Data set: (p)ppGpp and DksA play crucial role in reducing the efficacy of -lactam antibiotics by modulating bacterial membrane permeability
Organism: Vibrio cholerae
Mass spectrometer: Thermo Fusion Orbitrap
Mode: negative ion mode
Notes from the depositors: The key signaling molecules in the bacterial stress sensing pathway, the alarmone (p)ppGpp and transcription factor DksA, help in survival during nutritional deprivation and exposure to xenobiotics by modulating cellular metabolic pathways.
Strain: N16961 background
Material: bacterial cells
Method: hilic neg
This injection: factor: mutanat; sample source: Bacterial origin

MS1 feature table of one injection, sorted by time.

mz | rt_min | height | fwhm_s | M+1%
228.049 | 5.99 | 3.5e4 | 14 | -
243.062 | 5.99 | 3.3e4 | 9 | -
500.090 | 5.99 | 3.3e4 | 10 | -
518.062 | 5.99 | 2.8e4 | 9 | -
354.994 | 5.99 | 2.5e4 | 12 | -
218.067 | 5.99 | 2.5e4 | 9 | -
133.423 | 5.99 | 2.1e4 | 11 | -
129.032 | 5.99 | 2.0e4 | 10 | -
230.007 | 5.99 | 1.8e4 | 14 | -
337.063 | 5.99 | 1.8e4 | 9 | -
349.019 | 5.99 | 1.7e4 | 12 | -
373.100 | 5.99 | 1.7e4 | 9 | -
408.965 | 5.99 | 1.3e4 | 10 | -
125.899 | 5.99 | 1.3e4 | 18 | -
351.014 | 5.99 | 1.3e4 | 9 | -
318.131 | 5.99 | 1.2e4 | 12 | -
132.608 | 5.99 | 1.2e4 | 11 | -
356.993 | 5.99 | 1.0e4 | 12 | -
303.036 | 5.99 | 9.7e3 | 9 | -
99.045 | 5.99 | 8.8e3 | 46 | -
246.021 | 5.99 | 7.9e3 | 12 | -
456.101 | 5.99 | 7.6e3 | 14 | -
302.136 | 5.99 | 6.7e3 | 21 | -
118.041 | 5.99 | 6.3e3 | 37 | -
415.184 | 5.99 | 5.3e3 | 10 | -
134.865 | 6.02 | 5.3e4 | 14 | -
191.067 | 6.02 | 4.8e4 | 7 | -
644.031 | 6.02 | 4.6e4 | 9 | 24
123.902 | 6.02 | 4.5e4 | 12 | -
134.866 | 6.02 | 4.4e4 | 12 | -
132.995 | 6.02 | 4.3e4 | 7 | -
183.971 | 6.02 | 3.8e4 | 12 | -
136.863 | 6.02 | 3.0e4 | 12 | -
230.067 | 6.02 | 2.9e4 | 9 | -
244.014 | 6.02 | 2.7e4 | 14 | -
278.088 | 6.02 | 2.6e4 | 10 | -
294.083 | 6.02 | 2.6e4 | 10 | -
132.996 | 6.02 | 2.5e4 | 16 | -
317.099 | 6.02 | 2.5e4 | 7 | -
274.057 | 6.02 | 2.0e4 | 9 | -
308.099 | 6.02 | 1.9e4 | 9 | -
200.056 | 6.02 | 1.8e4 | 12 | -
317.047 | 6.02 | 1.8e4 | 10 | -
260.078 | 6.02 | 1.3e4 | 7 | -
338.026 | 6.02 | 1.3e4 | 10 | -
389.079 | 6.02 | 1.2e4 | 10 | -
175.025 | 6.02 | 1.1e4 | 11 | -
351.997 | 6.02 | 1.1e4 | 7 | -
373.173 | 6.02 | 1.0e4 | 11 | -
128.053 | 6.02 | 9.6e3 | 9 | -
136.863 | 6.02 | 9.3e3 | 58 | -
214.033 | 6.02 | 9.3e3 | 12 | -
100.040 | 6.02 | 9.1e3 | 7 | -
355.035 | 6.02 | 8.8e3 | 9 | -
133.104 | 6.02 | 8.3e3 | 9 | -
84.045 | 6.02 | 7.6e3 | 9 | -
102.069 | 6.02 | 7.1e3 | 9 | -
617.224 | 6.02 | 6.7e3 | 14 | -
246.062 | 6.05 | 2.8e4 | 9 | -
539.009 | 6.05 | 2.5e4 | 10 | -
466.978 | 6.05 | 2.4e4 | 18 | -
317.039 | 6.05 | 2.3e4 | 7 | -
541.025 | 6.05 | 2.2e4 | 9 | -
94.066 | 6.05 | 2.0e4 | 10 | -
133.028 | 6.05 | 1.7e4 | 16 | -
276.073 | 6.05 | 1.4e4 | 7 | -
186.041 | 6.05 | 1.1e4 | 14 | -
98.956 | 6.05 | 1.1e4 | 9 | -
391.956 | 6.05 | 1.0e4 | 14 | -
576.965 | 6.05 | 9.4e3 | 9 | -
189.040 | 6.05 | 7.1e3 | 10 | -
156.067 | 6.08 | 5.4e4 | 12 | -
356.016 | 6.08 | 5.3e4 | 10 | -
165.019 | 6.08 | 5.1e4 | 62 | -
455.098 | 6.08 | 4.2e4 | 16 | -
148.052 | 6.08 | 3.8e4 | 12 | -
245.971 | 6.08 | 3.5e4 | 12 | -
130.039 | 6.08 | 2.9e4 | 12 | -
145.941 | 6.08 | 2.4e4 | 10 | -
689.088 | 6.08 | 2.2e4 | 7 | -
261.987 | 6.08 | 1.8e4 | 14 | -
85.029 | 6.08 | 1.8e4 | 16 | -
262.057 | 6.08 | 1.8e4 | 9 | -
725.118 | 6.08 | 1.6e4 | 7 | -
442.016 | 6.08 | 1.6e4 | 7 | -
272.054 | 6.08 | 1.3e4 | 7 | -
246.017 | 6.08 | 1.2e4 | 25 | -
588.075 | 6.08 | 9.2e3 | 12 | -
378.960 | 6.08 | 6.9e3 | 11 | -
161.009 | 6.08 | 6.7e3 | 26 | -
211.001 | 6.11 | 5.0e4 | 14 | -
260.089 | 6.11 | 4.2e4 | 10 | -
135.030 | 6.11 | 3.7e4 | 14 | -
118.998 | 6.11 | 3.6e4 | 21 | -
215.067 | 6.11 | 3.5e4 | 10 | -
192.991 | 6.11 | 3.4e4 | 10 | -
806.343 | 6.11 | 3.3e4 | 7 | -
274.105 | 6.11 | 3.0e4 | 9 | -
618.086 | 6.11 | 2.9e4 | 11 | -
485.058 | 6.11 | 2.9e4 | 7 | -
145.014 | 6.11 | 2.4e4 | 18 | -
146.150 | 6.11 | 2.3e4 | 10 | -
147.030 | 6.11 | 2.3e4 | 11 | -
266.005 | 6.11 | 2.0e4 | 9 | -
620.054 | 6.11 | 2.0e4 | 7 | -
504.934 | 6.11 | 1.9e4 | 7 | -
142.051 | 6.11 | 1.8e4 | 12 | -
185.057 | 6.11 | 1.6e4 | 10 | -
265.995 | 6.11 | 1.4e4 | 9 | -
203.067 | 6.11 | 1.4e4 | 14 | -
215.104 | 6.11 | 1.3e4 | 9 | -
451.977 | 6.11 | 1.3e4 | 7 | -
201.981 | 6.11 | 1.3e4 | 10 | -
243.028 | 6.11 | 1.2e4 | 12 | -
288.120 | 6.11 | 1.2e4 | 10 | -
284.054 | 6.11 | 1.1e4 | 14 | -
470.564 | 6.11 | 1.1e4 | 9 | -
227.020 | 6.11 | 9.1e3 | 18 | -
282.120 | 6.11 | 7.9e3 | 9 | -
144.066 | 6.11 | 7.9e3 | 7 | -
185.093 | 6.11 | 7.2e3 | 7 | -
511.107 | 6.14 | 4.9e4 | 7 | -
110.985 | 6.14 | 3.9e4 | 11 | -
304.115 | 6.14 | 3.9e4 | 14 | -
726.213 | 6.14 | 3.2e4 | 7 | -
196.976 | 6.14 | 3.0e4 | 9 | -
765.101 | 6.14 | 2.8e4 | 7 | -
417.092 | 6.14 | 2.3e4 | 7 | -
367.149 | 6.14 | 2.0e4 | 7 | -
256.023 | 6.14 | 2.0e4 | 9 | -
330.061 | 6.14 | 1.4e4 | 12 | -
398.054 | 6.14 | 1.3e4 | 7 | -
343.050 | 6.14 | 1.1e4 | 7 | -
213.004 | 6.14 | 5.8e3 | 16 | -
444.032 | 6.17 | 4.6e4 | 7 | -
287.018 | 6.17 | 3.6e4 | 9 | -
405.092 | 6.17 | 2.7e4 | 7 | -
271.034 | 6.17 | 2.1e4 | 11 | -
463.097 | 6.17 | 1.9e4 | 7 | -
493.027 | 6.17 | 1.8e4 | 7 | -
493.109 | 6.17 | 1.6e4 | 14 | -
406.076 | 6.17 | 1.5e4 | 14 | -
735.306 | 6.17 | 1.3e4 | 7 | -
326.979 | 6.17 | 1.3e4 | 12 | -
481.988 | 6.17 | 1.2e4 | 7 | -
266.958 | 6.17 | 1.2e4 | 9 | -
338.067 | 6.17 | 1.1e4 | 7 | -
509.731 | 6.17 | 9.7e3 | 9 | -
334.126 | 6.17 | 9.1e3 | 7 | -
305.028 | 6.19 | 5.1e4 | 9 | -
470.047 | 6.19 | 4.7e4 | 9 | -
442.053 | 6.19 | 4.5e4 | 9 | -
482.102 | 6.19 | 3.9e4 | 9 | -
363.034 | 6.19 | 3.8e4 | 9 | -
343.020 | 6.19 | 3.3e4 | 7 | -
268.916 | 6.19 | 2.9e4 | 16 | -
472.063 | 6.19 | 2.0e4 | 9 | -
136.964 | 6.19 | 1.8e4 | 28 | -
258.986 | 6.19 | 1.8e4 | 9 | -
273.038 | 6.19 | 1.8e4 | 12 | -
638.031 | 6.19 | 1.6e4 | 7 | -
329.031 | 6.19 | 1.5e4 | 12 | -
261.073 | 6.19 | 1.4e4 | 7 | -
153.991 | 6.19 | 1.2e4 | 9 | -
270.932 | 6.19 | 1.2e4 | 16 | -
319.014 | 6.19 | 1.1e4 | 7 | -
328.937 | 6.19 | 1.0e4 | 12 | -
516.054 | 6.19 | 9.7e3 | 14 | -
291.084 | 6.22 | 3.5e4 | 20 | -
231.099 | 6.22 | 3.1e4 | 16 | -
530.068 | 6.22 | 2.2e4 | 9 | -
310.994 | 6.22 | 2.1e4 | 9 | -
213.088 | 6.22 | 2.0e4 | 9 | -
348.522 | 6.22 | 1.9e4 | 7 | -
283.070 | 6.22 | 1.9e4 | 7 | -
273.002 | 6.22 | 1.5e4 | 11 | -
468.992 | 6.22 | 1.4e4 | 7 | -
302.053 | 6.22 | 1.4e4 | 11 | -
171.077 | 6.22 | 1.2e4 | 11 | -
436.966 | 6.22 | 1.2e4 | 11 | -
333.517 | 6.22 | 1.1e4 | 7 | -
496.987 | 6.22 | 8.3e3 | 9 | -
273.121 | 6.22 | 8.2e3 | 12 | -
96.009 | 6.22 | 8.0e3 | 58 | -
206.947 | 6.22 | 7.7e3 | 9 | -
174.988 | 6.22 | 7.5e3 | 7 | -
421.006 | 6.22 | 7.2e3 | 12 | -
304.924 | 6.22 | 6.8e3 | 7 | -
461.047 | 6.22 | 6.4e3 | 7 | -
306.939 | 6.22 | 6.0e3 | 9 | -
308.978 | 6.25 | 5.2e4 | 11 | -
369.000 | 6.25 | 4.3e4 | 11 | -
358.055 | 6.25 | 4.0e4 | 9 | -
398.026 | 6.25 | 3.2e4 | 14 | -
164.039 | 6.25 | 3.0e4 | 9 | -
526.998 | 6.25 | 2.9e4 | 9 | -
288.997 | 6.25 | 2.3e4 | 11 | -
334.952 | 6.25 | 2.2e4 | 23 | -
456.032 | 6.25 | 2.1e4 | 9 | -
278.968 | 6.25 | 1.2e4 | 9 | -
